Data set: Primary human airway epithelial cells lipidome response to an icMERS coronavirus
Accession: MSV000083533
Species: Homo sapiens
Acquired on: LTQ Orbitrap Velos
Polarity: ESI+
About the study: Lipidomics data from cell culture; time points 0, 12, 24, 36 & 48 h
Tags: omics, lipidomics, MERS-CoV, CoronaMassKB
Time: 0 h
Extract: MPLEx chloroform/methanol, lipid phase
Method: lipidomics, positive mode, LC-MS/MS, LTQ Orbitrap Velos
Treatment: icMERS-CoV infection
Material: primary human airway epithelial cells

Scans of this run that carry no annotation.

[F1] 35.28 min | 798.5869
184.1329[12]|409.0231[8]|514.5089[10]|529.4506[24]|591.6669[11]|614.0946[18]|615.5906[12]|648.2743[11]|655.5611[9]|657.7854[17]|658.8732[10]|675.7971[7]|676.9945[9]|678.4098[8]|700.6635[17]|713.4631[23]|714.3352[9]|717.0701[13]|724.7445[7]|737.7844[11]|738.6268[11]|739.5460[100]|740.5997[14]|754.3911[8]|755.6886[17]|763.3539[14]|780.6619[64]|781.6439[9]

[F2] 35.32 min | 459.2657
146.0859[2]|202.2502[2]|318.2907[15]|319.3804[7]|328.4029[3]|374.2099[3]|384.3754[21]|385.4474[15]|399.3852[4]|401.4715[5]|402.4087[17]|403.2417[100]|404.1760[2]|441.4478[17]|442.4234[7]

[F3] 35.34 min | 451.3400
223.2046[2]|233.1212[3]|235.2203[2]|267.2019[2]|283.3196[2]|307.3601[2]|309.3054[3]|329.3777[5]|337.2812[4]|350.3998[2]|351.4252[4]|353.2971[4]|363.3819[3]|367.1798[3]|375.3339[4]|377.3123[5]|378.3850[2]|391.3136[24]|392.4013[25]|393.3656[8]|403.3570[2]|405.4488[5]|406.3320[2]|410.2413[4]|415.4653[10]|423.3569[3]|433.3733[100]|434.3830[11]

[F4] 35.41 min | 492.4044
91.0536[27]|100.8757[29]|108.0913[28]|115.8634[26]|120.0805[81]|126.0218[91]|164.9187[58]|169.9644[27]|175.1110[34]|229.1899[31]|258.2632[28]|283.2634[66]|284.2673[86]|285.2683[100]|306.2245[28]

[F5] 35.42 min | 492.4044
227.1920[5]|283.2693[5]|284.3194[8]|285.3581[5]|331.0441[5]|362.4134[4]|373.1570[9]|380.1956[6]|404.4590[6]|405.2682[5]|407.1935[13]|419.2643[7]|431.3749[7]|432.3735[25]|433.2865[7]|434.3947[14]|435.3893[6]|439.3232[4]|443.3551[6]|447.4210[7]|456.3088[10]|457.4410[14]|462.3850[6]|474.3729[100]|475.3613[66]|476.2354[8]|483.7300[21]|484.4708[5]

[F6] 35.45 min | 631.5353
364.2932[4]|476.4483[16]|477.4196[4]|518.4982[12]|519.5074[100]|520.5700[3]|613.5758[5]

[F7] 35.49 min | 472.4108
205.0774[4]|233.1226[3]|234.2166[3]|251.2235[6]|252.2317[4]|255.2053[3]|286.2600[4]|311.2878[2]|313.2448[3]|330.1678[5]|345.2554[42]|346.2174[100]|361.2247[3]|383.2337[3]|387.1440[14]|388.3276[4]|399.3305[5]|409.4024[3]|412.2889[6]|413.2213[3]|414.3060[10]|416.3465[8]|417.2654[10]|428.2216[3]|436.3186[4]|437.2916[7]|454.4046[42]|455.3122[32]

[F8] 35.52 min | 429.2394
173.1828[3]|179.1392[3]|207.1468[6]|209.0732[8]|219.2154[3]|270.3112[3]|291.2695[3]|297.1094[3]|303.2450[3]|307.2666[3]|309.2704[20]|318.9186[45]|319.9681[4]|325.2354[3]|331.3234[3]|341.0556[100]|344.1155[3]|345.3500[4]|351.2367[4]|355.3428[4]|359.3195[7]|369.3311[7]|371.2069[5]|373.3087[4]|383.1665[3]|393.2003[3]|411.3441[35]|412.3661[10]

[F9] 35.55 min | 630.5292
363.3865[2]|475.4659[9]|476.4560[13]|518.4610[100]|519.4749[5]|612.4641[3]

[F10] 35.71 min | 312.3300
85.1030[11]|98.0834[6]|111.0736[8]|125.1403[13]|151.1362[7]|153.1425[7]|157.1625[7]|168.1696[7]|170.2198[8]|196.0082[8]|198.2086[12]|200.1305[9]|205.1297[7]|210.1819[11]|227.1894[20]|233.2030[15]|234.1159[23]|239.2336[8]|240.2802[11]|253.2153[23]|254.2391[16]|256.2638[35]|256.8894[5]|268.2634[11]|270.3240[8]|277.2961[11]|294.2653[100]|295.2976[28]

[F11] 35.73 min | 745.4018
167.0746[8]|184.0747[6]|193.0158[61]|207.0039[6]|217.0047[8]|295.1195[38]|297.1293[22]|311.1396[5]|313.1055[33]|321.1633[8]|399.1483[52]|401.1978[29]|417.2366[13]|425.2400[5]|463.3004[5]|501.3195[7]|503.3232[100]|505.2852[27]|521.3541[16]|604.5245[14]|605.3185[5]|607.4561[11]|623.3513[67]|625.3065[45]|667.5040[6]|727.0309[6]|727.6378[9]|728.7128[5]

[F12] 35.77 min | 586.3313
131.0927[3]|157.1557[2]|179.0973[19]|193.1590[4]|205.1389[10]|207.1092[5]|219.1473[17]|221.1574[34]|233.1317[4]|235.1999[5]|247.1686[3]|261.1752[20]|311.3445[2]|325.2766[10]|337.1824[6]|351.2188[49]|429.2999[100]|447.2452[72]|464.3308[31]|501.2426[2]|530.2322[2]|567.5953[2]|568.4738[10]|569.4885[6]

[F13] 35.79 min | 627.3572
285.1845[6]|297.1779[8]|313.2203[6]|329.0187[8]|339.3562[8]|351.3582[7]|385.2385[7]|495.4044[9]|497.1024[12]|507.2301[10]|522.4104[18]|525.5782[11]|539.4292[12]|542.2996[15]|554.5875[15]|567.4046[28]|568.4608[19]|569.4196[17]|571.2805[8]|573.1950[7]|576.9333[8]|581.4690[13]|584.3118[7]|591.3923[17]|596.5775[6]|597.5982[10]|609.3772[100]|610.3619[42]

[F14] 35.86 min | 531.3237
419.2592[10]|475.3114[100]|475.9455[5]|513.5015[3]

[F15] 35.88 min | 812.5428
184.0021[17]|207.9008[81]|356.2692[3]|454.2588[10]|473.2989[6]|474.3009[8]|486.4860[2]|528.3386[4]|605.5685[100]|606.5276[4]|627.6440[49]|629.6607[2]|645.6790[8]|693.6227[3]|714.6299[54]|725.5609[99]|726.6000[3]|727.5552[8]|735.5868[2]|749.6097[3]|752.7466[3]|753.5950[15]|754.5889[11]|769.6779[2]|777.2684[3]|794.6864[15]|795.5546[8]|812.5438[16]

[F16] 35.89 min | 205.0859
92.9910[94]|135.1176[100]|149.0589[89]|149.1325[84]|177.1289[91]|178.0415[91]|185.0465[73]

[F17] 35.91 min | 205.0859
121.1010[12]|122.9277[12]|131.0530[4]|144.1644[3]|148.0324[9]|149.0977[100]|149.8068[4]|163.2070[67]|164.1106[5]|187.2310[47]|188.2282[13]

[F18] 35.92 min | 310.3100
72.0531[9]|97.0403[7]|128.0717[2]|142.1722[7]|156.1246[8]|170.1228[20]|184.1591[34]|198.1555[49]|212.1616[67]|226.2104[87]|227.1512[3]|240.1711[100]|254.2183[76]|264.2943[2]|268.2241[18]|292.2140[9]|293.2596[13]|310.3064[12]

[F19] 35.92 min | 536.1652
91.0540[2]|117.0698[10]|149.0447[48]|167.0552[16]|221.0842[10]|223.0632[10]|225.0425[4]|239.0947[6]|281.0508[55]|283.2628[8]|299.0614[100]|326.9661[4]|341.0170[8]|344.9761[20]|359.0281[17]|415.0361[45]|503.1078[3]

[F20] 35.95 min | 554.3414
117.0363[8]|128.9927[6]|207.0904[100]|219.1097[2]|221.1028[27]|235.1982[4]|311.2757[8]|325.2469[12]|415.3824[3]|432.4485[3]|441.3349[9]|469.3270[3]|496.5215[3]|518.3360[5]|519.3419[46]|535.5869[4]|536.4415[11]|537.4059[15]

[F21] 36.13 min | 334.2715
97.0487[10]|98.9930[11]|101.1283[8]|111.1028[7]|113.0345[6]|123.1210[7]|130.9520[5]|137.1777[6]|155.1770[5]|164.1394[7]|167.0268[8]|169.1228[8]|171.1605[9]|193.1034[8]|194.2038[6]|204.2476[7]|218.1737[6]|257.1555[5]|263.9968[7]|271.2502[5]|275.0403[9]|276.2136[5]|288.2577[13]|298.1557[5]|299.1837[9]|306.2268[6]|316.3405[100]|317.1392[48]

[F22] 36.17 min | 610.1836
149.0446[15]|167.0551[6]|221.0840[23]|225.0426[3]|239.0945[17]|266.9985[3]|281.0506[11]|285.0091[27]|299.0611[22]|344.9757[5]|355.0695[100]|400.9842[11]|415.0356[10]|418.9945[7]|489.0544[2]

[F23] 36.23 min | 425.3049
219.1223[2]|245.2366[3]|267.2088[6]|313.1913[7]|323.2574[6]|341.2575[25]|351.2487[3]|365.2376[6]|367.3092[4]|369.2206[100]|370.2062[4]|389.2396[3]|397.2751[5]|406.4414[9]|407.3369[37]|408.3855[9]

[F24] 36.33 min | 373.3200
111.0176[5]|112.0512[3]|129.0199[24]|130.0002[21]|131.0237[11]|147.0478[22]|148.0719[15]|149.0652[13]|241.1519[8]|242.1810[22]|243.1579[23]|259.1746[22]|260.1839[75]|261.1834[100]|355.3330[7]

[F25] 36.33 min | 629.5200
140.1072[1]|363.2729[4]|364.2830[1]|388.2818[2]|431.3360[36]|444.3449[1]|461.3331[4]|474.3879[1]|475.3982[15]|487.3960[4]|500.4055[4]|502.4211[1]|517.3962[45]|543.4606[21]|555.4629[1]|556.4699[2]|557.4787[2]|599.5248[1]|611.5114[2]|614.4976[2]|629.5210[100]

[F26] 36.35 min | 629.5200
363.3333[2]|364.3727[4]|431.4240[22]|461.3915[5]|475.4310[13]|476.4635[11]|487.4857[6]|500.4851[3]|502.6039[2]|517.4503[100]|518.4577[39]|528.5162[2]|543.5343[28]|599.5489[6]|611.5349[6]|615.5761[2]

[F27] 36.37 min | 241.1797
100.1156[10]|111.1318[13]|113.0718[3]|123.0252[3]|127.1618[3]|129.0449[31]|139.8813[2]|141.1868[6]|153.0689[5]|169.1185[3]|177.0991[3]|179.0162[2]|181.1895[28]|182.2011[39]|183.0975[9]|195.1482[13]|213.1928[3]|223.1626[100]|224.1785[7]

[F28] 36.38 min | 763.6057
106.8953[4]|151.8308[2]|173.8398[3]|184.0731[100]|185.0768[25]|186.0776[15]|239.2025[2]|309.2457[4]|314.3921[3]|455.2186[4]|502.6905[3]|533.8941[3]|578.5188[5]|623.1368[3]

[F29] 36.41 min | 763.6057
184.1374[3]|393.2765[100]|394.1928[3]|403.2952[2]|429.3124[3]|479.3053[3]|481.3151[2]|577.6251[4]|578.5732[22]|678.2722[2]|703.7007[3]|705.5658[2]|719.3311[2]|745.5941[8]|746.6267[2]

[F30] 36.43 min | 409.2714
109.1001[7]|123.0933[13]|124.1210[3]|137.0675[7]|165.1748[4]|179.1639[4]|191.1015[3]|207.2361[4]|251.2034[3]|269.2218[3]|279.2050[8]|283.2227[3]|295.2557[4]|297.2491[6]|307.2851[3]|320.3974[12]|325.3260[4]|335.3336[4]|347.4051[4]|349.3443[19]|350.6846[4]|353.3380[24]|363.3410[7]|367.3691[5]|373.4208[17]|390.4639[26]|391.3627[100]|392.3765[14]

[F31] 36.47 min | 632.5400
364.2617[3]|476.5257[7]|477.4489[11]|478.4496[8]|518.4760[5]|519.4717[47]|520.4537[100]|521.1844[6]|560.4367[3]|614.4548[4]|615.4302[3]|617.6489[3]

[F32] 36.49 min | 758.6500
184.0354[100]|221.0923[2]|265.1606[2]|281.0345[47]|282.0642[9]|299.1627[4]|341.0528[8]|355.0173[7]|415.2408[4]|416.1332[2]|429.0985[31]|430.1770[8]|503.1790[54]|504.1841[9]|573.5118[3]|617.8163[2]|626.4865[2]|673.5027[2]|698.5038[3]|699.5577[9]|700.6523[2]|740.5485[15]|741.5026[6]|742.3557[2]

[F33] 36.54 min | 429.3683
134.9254[7]|171.0927[9]|179.0397[5]|201.1247[6]|203.0456[5]|208.9039[4]|213.7617[6]|229.2653[6]|231.1755[7]|291.1044[6]|298.3105[5]|309.2932[13]|312.2912[6]|315.2711[5]|318.9929[28]|327.2008[6]|341.0928[100]|342.0420[18]|344.3065[8]|351.3461[10]|355.1917[9]|359.0269[10]|369.1752[31]|373.2365[4]|393.4565[6]|397.4612[6]|411.4233[9]|412.5052[5]

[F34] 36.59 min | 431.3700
117.0292[10]|149.0898[6]|193.1775[12]|207.1100[12]|208.9894[12]|211.0736[8]|221.1653[8]|223.1711[12]|237.0835[43]|283.1835[6]|291.2915[6]|309.2053[13]|311.2109[23]|319.0320[48]|320.9580[100]|321.9090[10]|333.3514[8]|335.2346[10]|341.1492[6]|342.0143[6]|343.0708[37]|353.2100[14]|373.3248[9]|375.2648[38]|388.4044[19]|395.2743[6]|413.2338[76]|414.2830[17]

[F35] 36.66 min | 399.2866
129.0105[2]|143.0731[4]|199.1344[14]|255.1779[11]|273.2071[4]|279.2247[31]|299.1784[100]|300.0472[4]|339.2637[2]|340.3816[6]|341.3539[5]|352.4358[5]|353.3694[6]|381.3480[17]|382.4532[2]

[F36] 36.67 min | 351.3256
95.0855[55]|97.1011[38]|109.1011[64]|111.1168[23]|113.0596[44]|121.1011[12]|123.0803[15]|123.1166[67]|137.0959[12]|137.1323[90]|141.0906[37]|151.1113[13]|151.1479[32]|155.1065[14]|165.1271[25]|165.1635[25]|179.1426[18]|179.1790[20]|183.1376[100]|193.1584[18]|197.1532[16]|207.1740[21]|207.2103[12]|221.1899[15]|249.2209[22]|315.3038[15]|333.3147[53]|351.3224[58]

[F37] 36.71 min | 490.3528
151.1040[7]|283.2466[4]|329.1926[16]|347.1792[2]|388.2483[3]|403.2004[2]|413.2206[2]|414.4516[3]|427.5187[5]|430.3879[5]|432.3057[4]|433.3357[3]|434.2962[4]|454.3521[2]|455.3276[25]|472.5194[32]|473.3648[100]|481.9022[2]

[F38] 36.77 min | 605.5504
151.1487[3]|163.1339[4]|167.1634[4]|179.2082[4]|265.2487[50]|266.3007[4]|267.2361[16]|321.3450[8]|422.3456[5]|475.5318[3]|485.3531[6]|486.3232[4]|517.4628[8]|518.4546[4]|520.3987[5]|521.4398[5]|531.6644[18]|543.3669[4]|545.4578[17]|546.6993[6]|547.5223[8]|549.5353[4]|559.4337[5]|569.5915[5]|570.5927[3]|587.5154[33]|588.5316[20]|605.5426[100]

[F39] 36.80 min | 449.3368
109.0484[5]|193.2218[4]|205.2341[3]|207.1475[3]|239.0081[3]|255.1067[3]|287.3196[3]|295.2322[3]|329.2353[3]|351.3208[3]|355.2258[4]|361.2873[7]|371.2666[4]|373.3659[3]|375.7880[6]|389.3318[20]|391.3257[4]|392.3927[6]|393.2079[7]|403.3855[4]|405.2979[5]|413.3295[8]|414.6664[4]|421.3586[3]|431.3539[100]|432.3847[15]|440.9670[3]|449.3314[17]

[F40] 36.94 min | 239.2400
89.1191[5]|97.1165[10]|99.1129[7]|105.1178[8]|109.0947[17]|123.1035[17]|125.1166[27]|129.1251[3]|132.9905[13]|137.1535[15]|141.1022[3]|151.0838[15]|155.1378[4]|157.1544[2]|160.9615[4]|163.0813[3]|175.1287[3]|177.1332[7]|179.1821[15]|181.0930[9]|193.1616[15]|195.0332[5]|197.1744[6]|203.0879[10]|203.9722[2]|211.1345[8]|221.1493[100]|222.1668[6]

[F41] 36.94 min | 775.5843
94.9883[2]|134.9514[3]|172.1923[3]|184.0729[100]|185.0768[13]|207.2157[3]|215.1749[3]|283.0187[4]|310.0548[3]|445.2489[3]|448.4474[3]|489.0024[3]|500.4279[4]|504.8297[3]|512.2423[3]|558.4673[3]|604.0032[3]|631.5990[3]|677.5522[3]|716.2079[3]

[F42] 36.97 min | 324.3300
83.0931[2]|95.1143[5]|109.1429[3]|114.0899[2]|123.1317[6]|125.1398[3]|135.1314[3]|137.1824[2]|142.1381[5]|149.1890[6]|163.1757[3]|170.2027[5]|177.1080[3]|191.1958[3]|195.1699[2]|205.1663[3]|221.2119[3]|239.1289[2]|240.2429[7]|288.2651[2]|289.2966[55]|306.3002[15]|307.3139[100]|308.1147[3]

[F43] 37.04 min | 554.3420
117.0798[5]|128.9236[5]|131.0728[2]|207.0319[100]|221.0597[23]|235.1424[4]|311.1064[6]|325.2296[12]|415.2674[3]|441.3080[9]|494.2207[3]|496.3281[3]|518.6675[3]|519.3474[45]|535.5236[4]|536.4358[10]|537.3893[20]

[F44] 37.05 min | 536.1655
117.0698[4]|149.0446[46]|167.0551[15]|221.0840[10]|223.0632[10]|225.0427[4]|239.0945[7]|281.0506[53]|299.0612[100]|311.2936[2]|326.9649[4]|341.0170[7]|344.9759[21]|355.0699[3]|359.0278[15]|415.0359[42]|503.1047[3]

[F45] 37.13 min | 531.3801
179.1125[3]|247.0797[3]|323.2431[4]|385.3966[5]|389.2900[2]|411.3966[3]|419.4297[7]|429.5241[2]|433.4301[4]|443.4518[2]|445.9955[5]|447.2141[4]|468.4641[3]|471.3773[14]|473.2905[10]|474.2778[3]|475.3226[100]|476.1692[3]|485.3548[7]|487.2627[5]|489.4550[5]|495.2289[6]|496.5641[3]|499.4247[3]|503.5365[3]|513.4665[53]|514.4406[11]|522.5099[3]

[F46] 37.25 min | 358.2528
282.3156[1]|339.3804[2]|358.2525[100]

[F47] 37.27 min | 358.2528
115.0070[4]|141.1437[6]|183.0900[4]|189.1629[5]|204.0899[4]|228.0827[3]|241.1079[5]|244.0247[5]|248.1840[5]|254.0688[7]|279.2580[4]|281.1831[16]|282.3072[5]|284.1959[4]|295.3333[4]|296.2520[10]|297.2265[4]|298.2171[11]|299.2872[6]|312.2802[6]|313.2774[10]|316.2683[6]|322.2686[13]|323.2937[22]|324.2961[15]|339.3515[41]|340.3257[100]|341.1721[94]

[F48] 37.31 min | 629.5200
363.2734[2]|364.2820[1]|431.3365[17]|461.3343[3]|475.3989[7]|487.3989[2]|500.4062[1]|517.3969[34]|543.4612[8]|557.4761[1]|614.4979[2]|629.5217[100]

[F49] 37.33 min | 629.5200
364.3112[3]|431.3780[22]|461.3694[6]|475.4513[7]|487.4545[8]|517.4461[100]|518.3433[3]|543.5114[17]|599.6420[2]|611.5006[3]

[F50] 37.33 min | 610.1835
149.0446[15]|167.0550[5]|221.0840[24]|225.0427[2]|239.0946[17]|266.9987[3]|281.0508[10]|285.0091[27]|299.0612[22]|344.9759[5]|355.0695[100]|400.9842[10]|415.0357[10]|418.9947[8]

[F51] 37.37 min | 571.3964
207.1158[7]|281.3046[9]|371.2965[19]|372.3315[19]|409.0942[6]|413.4599[7]|441.2849[10]|451.5385[9]|457.3983[12]|466.2657[11]|486.2197[9]|487.3315[8]|495.5240[8]|497.3841[9]|511.3967[25]|512.3643[7]|513.4078[13]|515.3684[10]|525.6104[7]|527.5129[7]|535.3516[8]|536.3643[6]|537.4009[7]|552.6028[28]|553.4540[100]|554.5221[41]|562.2396[14]|563.0586[28]
